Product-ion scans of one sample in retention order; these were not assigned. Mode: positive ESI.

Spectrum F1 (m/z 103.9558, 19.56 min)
strong (>30%): 60.0806
medium (5-30%): 60.3797

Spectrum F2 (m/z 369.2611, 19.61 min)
strong (>30%): 369.2611
medium (5-30%): 71.0845 231.1422 111.0440 237.1103 150.0965 325.3342 339.2094 324.3251 142.9414 197.0570
weak (<5%): 268.2607 354.3323 84.0781 227.0757 339.1714 310.3556 308.2189

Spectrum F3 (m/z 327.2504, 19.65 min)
strong (>30%): 327.2495
weak (<5%): 224.1627 193.0996 285.0904 186.2213 183.0620 289.1501 164.0818 155.9602 255.1153 95.0463

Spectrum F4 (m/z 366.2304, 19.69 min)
strong (>30%): 89.0625 71.0865 85.0990 133.0854 324.3244 366.2298 322.3043
medium (5-30%): 83.0866 136.0744 215.0637 263.2158 195.1215 151.1447 309.2776 141.0135 293.2040 97.1001 325.1618

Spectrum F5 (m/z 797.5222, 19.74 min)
strong (>30%): 797.5226
weak (<5%): 427.3494 80.9478 640.3567 729.5267 443.3088 748.7276

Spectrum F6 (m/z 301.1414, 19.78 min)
strong (>30%): 95.0883 192.9571 301.1378 277.0949 271.0951
medium (5-30%): 162.9650 184.8888 221.0853 164.0970 182.9733 83.0852 277.1427 184.1507 193.0268 255.9068 192.9966 185.9347 216.8228

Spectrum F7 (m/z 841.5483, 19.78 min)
strong (>30%): 841.5477
weak (<5%): 773.8518 571.2548 705.7142 184.1688 101.0976 798.1184

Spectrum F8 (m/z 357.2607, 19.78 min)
strong (>30%): 357.2597
medium (5-30%): 91.0538 340.3565 327.2274 240.2307
weak (<5%): 90.9777 289.1487 218.1028 325.2135 111.1134 75.9486 124.0373 253.1752 328.1321 325.1583 78.9571 188.7881 268.2954

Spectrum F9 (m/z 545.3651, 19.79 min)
strong (>30%): 545.3653
weak (<5%): 505.2305 176.9915 418.2364 129.9837 74.0604 311.1218 184.0720 283.1445 235.0551 486.2075 335.1779 312.1199 486.3040 512.3021 343.1312 83.0832 471.2908

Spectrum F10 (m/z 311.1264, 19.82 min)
strong (>30%): 142.9386 311.1267
medium (5-30%): 144.9333 60.0788 90.9778
weak (<5%): 196.2038 85.1015 135.0422 143.9377 149.0242 279.1542 91.0530 143.8781

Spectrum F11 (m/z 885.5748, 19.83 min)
strong (>30%): 885.5742
weak (<5%): 599.2635 600.2667 379.2430 352.8938 819.1948 682.2282 817.8632 641.2318 843.5742 217.9260 529.2659 732.4805 362.9254 715.9158

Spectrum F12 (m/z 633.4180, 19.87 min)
strong (>30%): 633.4179
weak (<5%): 593.2431 566.3197 455.2801 226.9485 600.3663 90.9755 265.1405 578.3912 312.1411 426.0548 500.0424 433.1223 430.9077 565.1210 283.2218 227.1983 463.7047

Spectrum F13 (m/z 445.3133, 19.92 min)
strong (>30%): 445.3134
medium (5-30%): 311.1260
weak (<5%): 413.2825 71.0861 312.1288 379.1121 410.7531 241.1109 90.9766 144.0025 149.0231 233.0687 244.9124 413.7768 195.9224 226.2153 334.1788 140.9959

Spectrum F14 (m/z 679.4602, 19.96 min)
strong (>30%): 679.4596
weak (<5%): 679.3929

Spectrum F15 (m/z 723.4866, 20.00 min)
strong (>30%): 723.4865

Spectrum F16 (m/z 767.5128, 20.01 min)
strong (>30%): 767.5127
weak (<5%): 184.0741 397.2283 311.1235 430.9157

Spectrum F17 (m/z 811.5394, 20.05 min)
strong (>30%): 811.5388
weak (<5%): 679.4565 184.0754

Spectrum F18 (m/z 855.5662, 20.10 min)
strong (>30%): 855.5640
weak (<5%): 835.9398

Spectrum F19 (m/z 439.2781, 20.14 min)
strong (>30%): 439.2779
weak (<5%): 87.0609 233.8890 207.0486

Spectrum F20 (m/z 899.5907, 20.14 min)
strong (>30%): 899.5906
weak (<5%): 832.5803 695.3246

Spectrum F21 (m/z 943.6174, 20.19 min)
strong (>30%): 943.6170
weak (<5%): 226.9512 810.0208

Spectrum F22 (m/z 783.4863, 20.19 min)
strong (>30%): 783.4858
weak (<5%): 184.0726 118.0936 638.8462 693.7659 679.4571 739.4479 769.1713 83.0615 621.0590 453.1201 177.1095 723.4799 445.8601

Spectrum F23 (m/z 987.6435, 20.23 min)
strong (>30%): 987.6427
weak (<5%): 852.4561 767.5162

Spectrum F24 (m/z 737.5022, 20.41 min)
strong (>30%): 737.5015
weak (<5%): 679.4586

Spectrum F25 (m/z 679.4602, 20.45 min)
strong (>30%): 679.4606
weak (<5%): 89.0603 133.0847

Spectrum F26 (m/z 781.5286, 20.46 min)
strong (>30%): 781.5286
weak (<5%): 782.0031 781.4384

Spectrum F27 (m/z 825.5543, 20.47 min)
strong (>30%): 825.5541
weak (<5%): 553.0485 305.9404

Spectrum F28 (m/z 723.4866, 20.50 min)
strong (>30%): 723.4866
weak (<5%): 85.0995

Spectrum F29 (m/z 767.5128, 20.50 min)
strong (>30%): 767.5132
weak (<5%): 184.0723 89.0601 750.5096 211.0943 398.2481

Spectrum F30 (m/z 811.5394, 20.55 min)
strong (>30%): 811.5398
weak (<5%): 207.9967 794.5328 89.0593 752.5103 703.9239 611.0073 131.0694 466.2453 763.6272 289.2110 338.2412 545.3389 374.2639 710.7480 288.9226 321.1327 745.0033

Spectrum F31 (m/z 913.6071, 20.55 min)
strong (>30%): 913.6063
weak (<5%): 642.8068 806.5495 709.3225 799.7392 623.4225 507.0396

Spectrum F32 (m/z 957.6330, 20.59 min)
strong (>30%): 957.6332
weak (<5%): 262.0630 216.9204 854.5494 790.5673 822.5196 823.3969 911.2811 624.8494 531.3961 686.2575 824.4732 755.4099 343.1262 288.9200 696.2719 686.3776 822.7877

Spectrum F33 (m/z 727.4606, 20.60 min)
strong (>30%): 727.4603
weak (<5%): 611.2914 545.4456 117.0900 467.3112 695.4124 416.2498 217.1335 601.3312 296.8651 691.4019 657.4085 725.4679 205.1104 316.2135 146.9811 659.9064 456.7993

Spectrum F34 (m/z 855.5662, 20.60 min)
strong (>30%): 855.5692
medium (5-30%): 672.5000
weak (<5%): 133.0853 796.4970 430.9137 102.0915 822.5137 456.8466 139.0325 719.8640 790.5688 505.0264 505.2324 761.9087 799.1492 764.5539 516.8607 506.3562

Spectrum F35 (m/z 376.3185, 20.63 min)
strong (>30%): 376.3194
medium (5-30%): 90.9746 232.0746 71.0847 89.0625
weak (<5%): 112.0752 109.0245 182.1572 373.9356 89.0818 230.0084 146.0377 66.9143

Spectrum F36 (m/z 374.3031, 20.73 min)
strong (>30%): 374.3029
weak (<5%): 90.9776 344.0518 338.3375 164.9187 330.2802 141.1252 372.7085 75.9191 335.8962 312.1032

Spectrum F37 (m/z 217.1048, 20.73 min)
strong (>30%): 217.1037 80.9478
medium (5-30%): 76.0213 177.1381 113.9854 187.0590 98.8899 72.0460
weak (<5%): 80.9841 80.9960 177.1855

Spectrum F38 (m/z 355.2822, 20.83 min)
strong (>30%): 355.2808
medium (5-30%): 90.9768 237.1181 220.9327 203.0290 271.1622 237.1378
weak (<5%): 113.0582 260.0854 184.1125 240.2303 233.2495 348.1798 139.1317 271.1924 237.2086 91.0163 287.6894

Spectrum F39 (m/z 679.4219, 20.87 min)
strong (>30%): 679.4197
medium (5-30%): 311.2948
weak (<5%): 659.3872 259.1666 663.6874 580.2897 527.1744 83.0097 644.9164 511.3946 443.3093 502.3098 514.3051 415.2924 557.0518 512.3174 379.8609 90.9770

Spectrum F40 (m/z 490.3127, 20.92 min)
strong (>30%): 490.3120
medium (5-30%): 357.1457 69.0696
weak (<5%): 217.0459 205.0912 90.9773 220.9360 475.3324 263.1228 267.1188 294.8358 80.0205 428.1379 288.9184 451.7904 360.3253 226.9538 329.0400

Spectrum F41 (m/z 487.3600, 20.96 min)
strong (>30%): 487.3608
medium (5-30%): 133.0848 89.0594
weak (<5%): 67.0151 226.9473 311.2968 217.0812 453.2911 327.2515 90.9755 127.1093 74.0665 111.1184 357.1435 320.7891 457.3209 437.2327 286.9419

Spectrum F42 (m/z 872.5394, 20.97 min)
strong (>30%): 804.5515 805.5531
medium (5-30%): 806.5587 872.5405 745.4756 621.4849
weak (<5%): 146.9826 807.5607 622.4808 239.2367 805.9417 669.4974 309.2786 698.5302 806.0209 581.4889 807.2692 226.9527

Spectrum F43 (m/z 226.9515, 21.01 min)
strong (>30%): 90.9764
medium (5-30%): 95.0823 81.0003 141.9828 67.0523 91.1238 150.0900
weak (<5%): 60.9382 145.0574

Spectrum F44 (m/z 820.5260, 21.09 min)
strong (>30%): 820.5233 754.5354 761.4504 755.5347
medium (5-30%): 762.4539 763.4497 86.0951 637.4537 265.1631 177.1095 320.2293 753.5186
weak (<5%): 695.4640 498.7686 671.8574 441.2911 421.2213 526.2903

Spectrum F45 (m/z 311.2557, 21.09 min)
strong (>30%): 146.9085 97.1037 311.2561 86.0981 151.0060
medium (5-30%): 139.0069 170.1832 95.0849 281.1369 131.9870
weak (<5%): 146.9772 151.0623 146.9989 210.2445

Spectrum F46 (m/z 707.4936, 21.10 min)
strong (>30%): 707.4933
medium (5-30%): 673.4218 642.3828 239.1237
weak (<5%): 374.2151 143.1074 665.2035 389.2009 258.0550 352.8970 664.4445 398.2853 378.8960 685.4214 535.3516 626.3142 349.1991 571.2551

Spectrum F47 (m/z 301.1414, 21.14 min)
strong (>30%): 170.1167 212.2353 77.0361 215.1758 175.9724 184.0686 193.0284 270.2762 95.0830
medium (5-30%): 272.2958 101.0212 229.2291 269.9188 95.0946 102.0908 175.9997 121.0996
weak (<5%): 215.2384

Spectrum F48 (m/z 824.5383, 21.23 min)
strong (>30%): 756.5499 757.5588
medium (5-30%): 824.5432 758.5588 86.0940 697.4684 216.1502 810.5500 755.5397
weak (<5%): 155.0723 446.8935 759.5563 809.2529 538.4955 215.1401 190.0937 146.9811 757.3304

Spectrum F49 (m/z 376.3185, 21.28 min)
strong (>30%): 376.3187
medium (5-30%): 152.0981 294.1774 90.9767 265.2041 69.0698 332.2232 263.1606 90.0624 273.1493
weak (<5%): 109.0357 263.2164 71.0839 181.0753 89.0581 294.2234 91.0002 151.8252

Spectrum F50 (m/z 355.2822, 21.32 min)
strong (>30%): 355.2816
medium (5-30%): 239.1279 90.9768 282.2757 173.0641 105.0671 255.2122 118.9815 220.9371 269.1747
weak (<5%): 177.9938 324.1479 323.1832 304.3713 90.9950 239.1685 239.2007 288.7903

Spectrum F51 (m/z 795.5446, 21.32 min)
strong (>30%): 795.5439
medium (5-30%): 184.0737
weak (<5%): 248.1742 729.5176 465.2460 484.7832 751.5053 660.1129 380.2584 749.4611 185.0741 205.1176 783.4013 496.4418 728.5107 739.4592 751.4543 581.3968

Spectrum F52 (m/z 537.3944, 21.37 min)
strong (>30%): 537.3945
medium (5-30%): 504.3289 83.0840 133.0853 81.0700 289.9875 480.4051 284.1212
weak (<5%): 112.0735 332.9508 334.8408 117.0887 197.9741 393.2636 73.0641 355.1443 371.2381 335.1780

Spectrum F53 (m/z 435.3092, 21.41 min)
strong (>30%): 435.3089
medium (5-30%): 395.2026 375.2597 133.0820 404.2776 81.0308 402.3001 73.0258 89.0575
weak (<5%): 361.2740 222.8639 370.1471 159.0123 396.1196 299.1960 392.3257 368.1930 367.1930

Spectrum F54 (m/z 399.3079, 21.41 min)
strong (>30%): 399.3062
medium (5-30%): 129.9886 194.9320 111.0791 358.1447 120.0893 367.2682 169.0465 85.0995 283.2614 163.0486
weak (<5%): 288.8236 149.0475 348.3369 239.1179 352.9723 307.0414 239.1331

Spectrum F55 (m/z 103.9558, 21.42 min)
strong (>30%): 60.0800 64.9263
weak (<5%): 64.9504

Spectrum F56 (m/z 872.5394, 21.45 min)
strong (>30%): 804.5514 805.5544 872.5364
medium (5-30%): 806.5593 745.4790 621.4849 86.0968
weak (<5%): 746.4744 623.5040 804.6724 804.7648 637.0160 169.0826 807.5614 804.9451 95.0847 816.5944 805.6740

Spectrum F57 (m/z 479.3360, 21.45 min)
strong (>30%): 479.3340
medium (5-30%): 71.0860 441.2941 260.9403 440.3918 87.0450
weak (<5%): 191.1764 142.9468 137.0569 109.0991 82.9451 199.1686 447.2663 333.1873 373.1976 309.8870 403.2490 354.8187

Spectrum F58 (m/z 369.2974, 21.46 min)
strong (>30%): 369.2961
medium (5-30%): 90.9774 281.1379 95.0472 352.3521 188.9613 268.2530
weak (<5%): 327.9794 324.3182 98.9176 90.9964 268.2791 276.2693 269.2704 331.6692 91.0230

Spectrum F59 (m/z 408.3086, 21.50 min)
strong (>30%): 81.0187 94.0267 250.1777
medium (5-30%): 136.0727 150.0881 266.1726 192.1350 221.1755 206.1526 95.0358 248.1623 343.1928 251.1798 362.3012
weak (<5%): 178.1197 164.1045 82.0215 124.9997

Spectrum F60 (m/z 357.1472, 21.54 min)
strong (>30%): 357.1467
weak (<5%): 313.1667 287.0677 327.2250 153.1027 226.2181 341.2472 285.1856 313.2167

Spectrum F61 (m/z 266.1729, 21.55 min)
strong (>30%): 98.9837 121.0324 109.1023 139.8845 84.0446 85.9960 156.8890 266.1710
medium (5-30%): 238.1383 195.1382 109.1198 99.0111 99.1219 139.9280
weak (<5%): 84.0808

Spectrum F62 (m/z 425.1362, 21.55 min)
strong (>30%): 357.1460
medium (5-30%): 358.1523 90.9762 359.1463 137.0970 343.1388 220.9335 225.1098 174.9896 74.0965
weak (<5%): 201.8073 267.1585 86.0961 361.1882 396.3103 357.2219 358.2475 87.0805

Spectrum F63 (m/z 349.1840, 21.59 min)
strong (>30%): 349.1837
medium (5-30%): 251.0928 90.9750 144.0946 139.9766 184.0727
weak (<5%): 85.1035 251.1628 91.0130

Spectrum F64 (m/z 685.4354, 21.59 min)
strong (>30%): 685.4353
medium (5-30%): 313.2758 103.0383 426.1360 73.0635 547.0587 483.0898
weak (<5%): 431.0812 307.2654 673.1642 650.9072 133.0841 206.1155 221.1386 596.4285 611.3485 213.1125 320.8627

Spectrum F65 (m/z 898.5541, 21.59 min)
strong (>30%): 830.5654 831.5718 832.5779
medium (5-30%): 898.5588 697.0783 486.1528 833.5727 771.4973 441.3009 146.9800 697.0081
weak (<5%): 626.0206 677.0027 537.3394 833.0633 832.0766 762.8037 629.0916

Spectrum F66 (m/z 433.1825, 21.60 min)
strong (>30%): 351.1297 352.1328
medium (5-30%): 252.8755 145.0979 352.1057 199.0712 402.2630 394.1892 233.0705 333.3132 418.1974 85.1012 354.1244 358.2685 353.1194 211.1454
weak (<5%): 115.0761 73.0644

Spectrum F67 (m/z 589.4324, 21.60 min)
strong (>30%): 589.4308
medium (5-30%): 496.3265 549.0735 523.0681 269.1324 313.1922 557.3492 71.0853
weak (<5%): 357.1446 281.2222 183.0962 253.0471 441.2863 399.2437 380.2810 461.3557 423.3568 337.1869

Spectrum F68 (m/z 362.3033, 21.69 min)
strong (>30%): 90.9762 362.3011
medium (5-30%): 95.0851 204.9571 307.2701 100.0752 158.9620 145.0995 136.0625 80.9455 133.0825 289.1605 240.2305
weak (<5%): 226.9485 180.1040 158.0076 89.0588 262.8112

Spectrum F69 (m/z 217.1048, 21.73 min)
strong (>30%): 217.1042 87.0427 81.0436
medium (5-30%): 120.0787
weak (<5%): 81.0629 85.1005 174.1123 87.0844 81.1025

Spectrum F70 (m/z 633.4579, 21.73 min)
strong (>30%): 633.4545
medium (5-30%): 89.0600
weak (<5%): 226.9549 362.9225 99.1162 357.1436 166.0876 618.3645 552.5911 158.9633 87.0449 589.4556 623.5323 331.1717 133.0847 386.2245 327.2531 457.3128

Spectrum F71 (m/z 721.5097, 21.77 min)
strong (>30%): 721.5071 60.0807
medium (5-30%): 664.4634
weak (<5%): 61.0824 314.9315 554.8757 713.9620 458.2963 540.4735 310.1033 420.2364 710.0754 718.3929 441.2915 534.3772 541.3420 662.5563 536.3132

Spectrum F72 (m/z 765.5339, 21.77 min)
strong (>30%): 765.5334
medium (5-30%): 89.0594 494.1260 221.1349
weak (<5%): 261.1425 700.8019 285.2741 424.8961 649.1433 363.2464 607.3560 664.3109 627.5311 159.1369 707.4734 284.2076 501.3630 574.0692

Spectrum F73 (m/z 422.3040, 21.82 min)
strong (>30%): 357.1465 343.1956
medium (5-30%): 86.0977 351.2697 175.0445 268.8585 81.0719 71.0854 370.2068 299.2336
weak (<5%): 64.0144 295.1916 85.0990 236.1021 344.1942 184.8848 341.1956 107.0940

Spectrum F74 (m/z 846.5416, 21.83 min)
strong (>30%): 780.5507 846.5416 781.5542
medium (5-30%): 787.4679 788.4720 86.0948 226.9531 162.9557 789.4706 177.1071 701.4008
weak (<5%): 786.5068 385.1719 60.0813 630.3879 449.2808 377.1185 597.4829

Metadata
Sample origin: Homo sapiens
Acquired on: 6540 Q-TOF LC/MS
Material: MAIT cells (CD161+ TCR Va7.2+), intracellular extract
Time: 16 h
Treatment: unstimulated control
Project: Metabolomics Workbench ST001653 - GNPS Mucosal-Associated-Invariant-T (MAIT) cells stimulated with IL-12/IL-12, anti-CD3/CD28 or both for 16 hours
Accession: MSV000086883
